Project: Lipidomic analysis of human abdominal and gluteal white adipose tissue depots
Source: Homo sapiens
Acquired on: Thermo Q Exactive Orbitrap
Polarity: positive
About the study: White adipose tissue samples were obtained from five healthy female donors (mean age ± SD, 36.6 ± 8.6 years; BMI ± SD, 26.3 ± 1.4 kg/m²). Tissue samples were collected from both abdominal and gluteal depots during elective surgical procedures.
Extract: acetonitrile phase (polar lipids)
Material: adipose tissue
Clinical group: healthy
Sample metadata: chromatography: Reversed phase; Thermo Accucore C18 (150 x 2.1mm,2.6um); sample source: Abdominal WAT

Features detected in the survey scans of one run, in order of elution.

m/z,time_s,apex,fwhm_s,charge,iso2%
293.2480,150,7.5e4,86,-,-
323.2221,150,7.0e4,19,-,-
366.3220,150,4.7e4,40,-,-
271.1907,150,3.8e4,16,-,-
554.8553,150,3.2e4,24,-,-
412.3793,153,2.8e5,8,-,-
324.2902,153,2.4e5,11,-,-
676.4643,153,2.3e5,8,-,-
486.3797,153,1.2e5,13,-,-
346.2724,153,1.2e5,11,-,-
381.3410,153,7.4e4,13,-,-
580.4166,153,6.8e4,85,-,-
378.2759,153,6.5e4,13,-,-
505.8564,153,4.2e4,72,-,-
377.3104,153,3.8e4,56,-,-
280.2355,153,3.7e4,29,-,-
478.2939,156,3.9e5,21,1,-
397.2958,156,3.3e5,11,-,-
415.2462,156,2.4e5,8,-,-
442.3535,156,1.9e5,11,-,-
339.2899,156,1.3e5,16,-,-
558.4025,156,9.0e4,83,2,-
536.8928,156,6.3e4,72,-,-
271.1545,156,6.1e4,27,-,-
261.1119,156,4.2e4,70,-,-
730.4653,158,5.7e5,11,-,-
482.3254,158,4.7e5,13,-,-
735.4205,158,4.0e5,11,-,-
336.3113,158,3.1e5,16,1,-
319.2849,158,3.1e5,16,-,-
438.3224,158,3.1e5,11,-,-
758.4964,158,1.7e5,11,-,-
514.3774,158,1.4e5,53,2,-
632.4382,158,1.1e5,11,-,-
307.1908,158,8.2e4,24,-,-
604.4431,158,7.2e4,11,-,-
305.2473,158,4.5e4,64,-,-
302.2331,158,3.8e4,46,-,-
375.2513,161,3.5e5,11,-,-
492.3650,161,1.5e5,27,2,-
733.4048,161,1.5e5,24,-,-
316.2852,161,1.2e5,19,-,-
635.4085,161,8.0e4,16,-,-
442.3355,161,7.1e4,16,-,-
382.2957,161,6.6e4,16,-,-
391.2252,161,6.0e4,16,-,-
390.2984,161,5.3e4,11,-,-
659.4872,161,4.7e4,11,-,-
252.2174,161,4.6e4,83,-,-
613.4265,164,3.2e5,16,1,-
470.3515,164,2.1e5,19,2,-
438.3953,164,1.9e5,11,-,-
331.2249,164,1.8e5,11,-,-
384.3115,164,1.4e5,11,-,-
385.1788,164,1.1e5,64,-,-
297.2065,164,8.0e4,16,-,-
560.4170,164,7.5e4,21,-,-
453.1669,164,4.1e4,32,-,-
448.3386,166,2.6e5,16,2,-
311.2949,166,1.8e5,11,-,-
511.3045,166,6.3e4,16,-,-
563.3897,166,5.4e4,40,-,-
404.3017,166,4.0e4,13,-,-
253.1803,169,2.7e5,19,-,-
443.4216,169,2.6e5,16,1,-
350.3061,169,1.1e5,27,-,-
450.3221,169,1.0e5,13,-,-
356.3529,169,9.8e4,16,-,-
427.2465,169,9.5e4,11,-,-
878.6421,169,9.5e4,16,-,-
544.3856,169,8.4e4,19,-,-
342.3735,169,7.1e4,93,-,-
292.2850,169,6.1e4,16,-,-
372.1665,169,4.7e4,32,-,-
479.2624,169,4.0e4,26,-,-
426.3248,171,2.2e5,16,2,-
834.6161,171,2.2e5,16,1,-
760.4748,171,2.1e5,11,-,-
732.4442,171,1.7e5,16,-,-
546.3570,171,1.5e5,24,-,-
305.9126,171,1.1e5,315,-,-
472.3642,171,7.4e4,21,-,-
602.4283,171,7.1e4,93,-,-
311.9295,171,5.3e4,34,-,-
396.3679,171,5.0e4,50,-,-
491.8764,171,4.9e4,32,-,-
474.3801,171,4.0e4,96,-,-
689.9945,171,4.0e4,16,-,-
790.5895,174,4.5e5,16,1,-
804.5015,174,3.9e5,16,-,-
576.3783,174,2.0e5,11,-,-
488.3258,174,1.5e5,11,-,-
363.1723,174,1.1e5,11,-,-
373.9002,174,7.1e4,126,-,-
453.3987,174,6.5e4,40,-,-
541.4513,174,5.3e4,43,-,-
456.1412,174,3.7e4,24,-,-
408.2304,177,4.0e5,13,1,-
407.3373,177,2.1e5,11,-,-
728.4498,177,2.1e5,16,-,-
429.3196,177,1.2e5,11,-,-
252.0505,177,9.0e4,16,-,-
504.3074,177,8.0e4,13,-,-
441.8879,177,7.5e4,126,-,-
428.3378,177,5.7e4,13,-,-
321.2413,177,4.6e4,24,-,-
373.2957,177,4.1e4,13,-,-
282.9055,177,3.9e4,19,-,-
259.1695,179,5.6e5,13,1,-
464.4106,179,4.5e5,11,-,-
744.4797,179,3.6e5,11,-,-
581.4002,179,2.1e5,53,1,-
256.2639,179,9.0e4,77,-,-
509.8756,179,5.3e4,53,-,-
360.3113,179,5.2e4,26,-,-
566.8897,179,4.1e4,29,-,-
399.3586,182,1.9e5,11,-,-
658.4882,182,1.1e5,11,-,-
384.3476,182,7.4e4,32,-,-
560.8730,182,6.1e4,109,-,-
646.3811,185,5.7e4,112,-,-
342.3371,185,5.6e4,11,-,-
333.3003,187,3.4e5,56,1,-
471.3448,187,1.4e5,16,-,-
378.3581,187,1.1e5,29,-,-
428.3754,187,8.4e4,19,-,-
414.8683,187,8.3e4,147,-,-
329.3609,187,7.2e4,16,-,-
689.4935,187,7.1e4,53,-,-
257.1368,187,5.6e4,126,-,-
420.8252,187,5.0e4,16,-,-
488.8738,187,4.6e4,27,-,-
395.4001,190,4.6e5,11,-,-
311.2561,190,2.8e5,40,-,-
360.3628,190,1.2e5,27,-,-
351.3303,190,1.0e5,27,-,-
426.3946,190,8.3e4,11,-,-
583.3785,190,6.8e4,48,-,-
385.8734,190,6.8e4,104,-,-
515.8928,190,6.2e4,26,-,-
358.8545,190,6.2e4,96,-,-
299.3505,190,4.7e4,18,-,-
493.1228,190,4.7e4,37,-,-
270.9780,190,4.6e4,16,-,-
453.8614,190,3.8e4,40,-,-
289.2740,193,5.3e5,24,1,-
744.4445,193,2.8e5,8,-,-
411.1725,193,1.8e5,13,-,-
456.2306,193,9.6e4,19,-,-
565.4041,193,8.6e4,26,-,-
477.3591,193,7.4e4,13,-,-
686.4969,193,6.3e4,24,-,-
375.8447,193,5.4e4,45,-,-
307.8574,193,5.3e4,115,-,-
513.0952,193,4.4e4,32,-,-
265.2166,193,4.2e4,21,-,-
695.4275,195,5.8e5,8,1,-
639.3651,195,4.9e5,8,-,-
363.3108,195,4.7e5,11,-,-
463.1314,195,3.5e5,11,-,-
749.3998,195,3.2e5,11,-,-
412.3061,195,3.1e5,13,-,-
384.3110,195,1.5e5,13,-,-
594.3776,195,9.4e4,21,-,-
601.9421,195,9.1e4,43,-,-
368.2200,195,6.5e4,51,-,-
447.3477,195,5.7e4,27,-,-
419.2476,195,5.5e4,37,-,-
638.3094,195,4.6e4,29,-,-
302.1967,195,4.1e4,19,-,-
392.2930,198,3.1e5,8,-,-
306.3005,198,2.1e5,32,-,-
334.3317,198,1.6e5,21,-,-
414.3585,198,1.5e5,27,-,-
352.2465,198,1.3e5,59,-,-
452.3736,198,1.1e5,11,-,-
429.2618,198,9.3e4,40,-,-
420.8856,198,8.2e4,64,-,-
667.4800,198,7.9e4,48,-,-
327.2019,198,6.4e4,43,-,-
277.1287,198,5.3e4,115,-,-
315.2534,198,4.9e4,21,-,-
454.2929,203,6.0e5,11,-,-
335.2943,203,3.2e5,16,-,-
375.3225,203,2.6e5,221,-,-
544.3380,203,1.6e5,21,-,-
770.5295,206,5.4e5,11,-,-
372.3474,206,3.7e5,19,-,-
260.1573,206,2.0e5,16,-,-
777.3846,209,5.9e5,11,-,-
839.3736,209,4.3e5,11,-,-
292.2849,209,3.6e5,8,-,-
466.4111,209,2.7e5,16,-,-
443.3347,209,2.7e5,11,-,-
320.3162,209,1.9e5,11,-,-
363.2286,209,1.7e5,91,-,-
536.3901,209,1.5e5,99,-,-
298.2464,209,1.4e5,19,-,-
356.3888,209,1.4e5,48,-,-
287.1489,209,1.4e5,21,-,-
453.3428,209,1.3e5,27,-,-
480.3094,211,5.9e5,11,-,-
756.4873,211,2.7e5,13,-,-
804.6046,211,2.0e5,22,-,-
314.1472,211,7.9e4,56,-,-
261.1119,211,7.6e4,59,-,-
608.3879,211,6.7e4,40,-,-
520.3336,211,6.4e4,54,-,-
377.3267,217,5.9e5,16,1,-
682.3644,217,3.9e5,83,1,-
637.3061,217,2.6e5,56,-,-
422.3848,217,1.4e5,16,-,-
332.2801,217,1.4e5,13,-,-
492.8854,217,1.3e5,389,-,-
429.2620,217,9.3e4,77,-,-
373.9005,217,8.1e4,109,-,-
430.8545,217,7.2e4,93,-,-
642.4718,217,6.0e4,43,-,-
552.3911,217,5.5e4,11,-,-
280.8908,217,5.4e4,13,-,-
337.2355,219,3.9e5,11,-,-
360.3115,219,3.0e5,11,-,-
477.0975,219,6.8e4,117,-,-
644.4958,219,6.6e4,62,-,-
540.3531,219,6.2e4,13,-,-
342.3007,219,5.9e4,64,-,-
390.3225,219,5.7e4,11,-,-
448.3391,219,5.5e4,11,-,-
526.3155,222,2.8e5,8,-,-
420.2776,222,6.0e4,51,-,-
334.3038,222,6.0e4,13,-,-
686.4970,222,4.9e4,30,-,-
350.3269,225,5.1e5,59,1,-
666.4356,225,2.1e5,11,-,-
378.3585,225,1.2e5,30,-,-
729.4548,225,1.2e5,16,-,-
311.2951,225,8.0e4,53,-,-
304.8960,225,6.4e4,93,-,-
516.3921,225,5.5e4,64,-,-
759.4554,228,4.4e5,8,-,-
780.3848,228,2.7e5,8,-,-
471.4533,228,2.4e5,11,-,-
760.4759,228,2.3e5,8,-,-
441.8882,228,7.5e4,123,-,-
279.1807,228,6.0e4,64,-,-
498.8425,228,5.0e4,22,-,-
764.4108,230,3.3e5,8,-,-
506.3619,230,3.3e5,13,1,-
313.3664,230,1.7e5,165,-,-
805.5060,230,6.4e4,29,-,-
513.4189,230,6.0e4,85,-,-
363.3107,230,6.0e4,77,-,-
358.1512,230,4.6e4,67,-,-
308.2802,230,4.5e4,22,-,-
390.3133,233,2.6e5,11,1,-
412.2961,233,1.8e5,11,-,-
424.8978,233,1.8e5,481,-,-
435.3706,233,1.3e5,27,-,-
442.7920,233,6.4e4,35,-,-
456.4057,233,6.2e4,11,-,-
492.3644,233,6.2e4,38,-,-
598.4451,233,5.3e4,51,-,-
370.2958,233,4.8e4,24,-,-
513.0953,233,4.4e4,16,-,-
510.3568,236,3.3e5,13,1,-
613.4270,236,1.0e5,13,-,-
479.2627,236,5.0e4,32,-,-
328.3581,238,3.5e5,21,1,-
484.4374,238,1.8e5,13,-,-
338.3424,238,9.8e4,67,-,-
469.3938,238,7.3e4,107,-,-
417.8036,238,6.9e4,62,-,-
268.1995,238,4.2e4,21,-,-
464.3154,241,3.0e5,11,-,-
483.3442,241,2.0e5,16,-,-
443.3531,241,1.5e5,11,-,-
353.3424,241,1.0e5,21,-,-
584.4547,241,9.7e4,16,-,-
461.8301,241,7.0e4,112,-,-
677.3425,241,5.2e4,19,-,-
788.5076,244,3.7e5,8,-,-
369.3848,244,2.1e5,13,-,-
457.3513,244,1.4e5,13,-,-
496.4046,244,7.1e4,11,-,-
263.0087,246,5.9e5,8,-,-
532.3179,246,4.8e5,8,-,-
341.3533,246,2.9e5,8,-,-
286.2297,246,2.9e5,11,-,-
269.2270,246,1.9e5,13,-,-
733.5199,246,1.2e5,32,2,-
650.4410,246,1.1e5,21,-,-
259.1698,249,5.5e5,13,-,-
298.3473,249,3.0e5,112,1,-
711.5068,249,1.8e5,16,2,-
351.1000,249,1.3e5,123,-,-
355.3691,249,8.2e4,11,-,-
376.2705,249,4.2e4,35,-,-
765.3741,252,3.0e5,16,-,-
734.4976,252,2.6e5,11,-,-
454.3902,252,2.3e5,8,-,-
689.4940,252,2.3e5,21,2,-
667.4805,254,2.9e5,19,2,-
391.3426,254,2.6e5,21,1,-
518.3701,254,2.2e5,11,-,-
523.3256,254,1.7e5,8,-,-
440.3148,254,1.6e5,13,-,-
546.4011,254,1.3e5,24,-,-
583.4154,254,8.8e4,13,-,-
582.4038,254,7.5e4,53,-,-
317.1156,254,6.2e4,61,-,-
488.3592,254,4.2e4,32,-,-
645.4675,257,3.5e5,24,2,-
270.3161,257,1.2e5,96,-,-
370.3689,257,5.5e4,29,-,-
376.3195,260,5.6e5,11,-,-
326.3060,260,5.3e5,11,-,-
354.3373,260,4.3e5,13,-,-
371.1021,260,3.1e5,8,-,-
336.3267,260,2.6e5,11,-,-
399.3953,260,2.4e5,11,-,-
385.3796,260,1.7e5,13,-,-
392.3740,260,6.9e4,13,-,-
332.2803,260,5.1e4,16,-,-
385.1546,260,4.7e4,43,-,-
623.4541,262,3.9e5,27,2,-
392.2656,262,2.7e5,320,-,-
443.8328,262,4.4e4,21,-,-
537.2731,265,5.2e5,8,-,-
802.5230,265,4.7e5,8,1,-
601.4412,265,4.5e5,24,2,-
423.4320,265,2.9e5,11,-,-
427.3902,265,2.1e5,13,-,-
299.2223,265,5.0e4,54,-,-
431.8587,265,4.4e4,48,-,-
579.4279,268,5.4e5,24,2,-
256.2641,268,3.3e5,21,-,-
408.2865,268,1.3e5,248,-,-
659.2887,268,9.5e4,101,-,-
452.3384,268,5.3e4,11,-,-
328.0821,268,5.1e4,51,-,-
557.4147,270,5.1e5,27,2,-
352.2466,270,1.6e5,369,-,-
420.2969,270,6.8e4,61,-,-
612.5053,270,6.4e4,40,-,-
642.4724,270,5.3e4,13,-,-
353.2692,270,4.9e4,54,-,-
282.2797,273,4.6e5,11,-,-
788.5073,273,2.7e5,11,-,-
793.4624,273,2.3e5,11,-,-
546.3544,276,5.5e5,16,1,-
535.4017,276,4.4e5,35,2,-
314.3058,276,1.3e5,16,-,-
390.3226,276,7.1e4,48,-,-
513.3888,278,3.6e5,40,2,-
270.2797,278,2.4e5,21,-,-
806.5540,278,6.0e4,13,-,-
364.3428,281,4.0e5,16,1,-
458.4215,281,2.3e5,11,-,-
347.3164,281,2.1e5,13,-,-
306.8523,281,2.1e5,489,-,-
400.3795,281,1.8e5,21,-,-
385.2106,281,1.7e5,371,-,-
436.2582,281,8.5e4,86,-,-
346.8808,281,7.6e4,245,-,-
304.1548,281,4.7e4,19,-,-
1146.6983,284,5.0e5,11,1,-
259.1698,284,4.9e5,11,-,-
363.2935,284,3.6e5,85,1,-
491.3755,284,3.2e5,35,2,-
712.4548,284,2.1e5,11,-,-
393.2905,284,1.7e5,16,-,-
385.2354,284,9.1e4,85,-,-
521.3834,284,5.9e4,27,-,-
294.2411,284,5.9e4,24,-,-
422.8829,284,5.7e4,35,-,-
287.1493,284,5.6e4,21,-,-
490.3758,284,5.1e4,24,-,-
469.3627,286,2.1e5,29,2,-
408.3096,286,1.6e5,72,-,-
920.6905,286,9.8e4,27,-,-
368.2205,286,7.5e4,104,-,-
760.4769,286,7.4e4,35,-,-
391.8300,286,6.4e4,219,-,-
303.2901,289,3.0e5,11,-,-
447.3487,289,1.4e5,42,-,-
325.2721,289,1.4e5,24,-,-
876.6636,289,1.0e5,40,-,-
658.4892,292,4.5e5,11,-,-
739.3927,292,3.3e5,8,-,-
428.3294,292,3.1e5,11,-,-
592.4209,292,7.9e4,16,3,-
554.4633,292,7.0e4,21,-,-
409.3113,294,3.0e5,13,-,-
832.6370,294,1.7e5,21,1,-
577.7461,294,8.1e4,53,-,-
644.4962,294,6.3e4,11,-,-
548.3948,297,2.0e5,32,3,-
334.3115,297,1.8e5,8,-,-
813.5760,297,1.4e5,35,2,-
563.0702,297,1.1e5,48,3,-
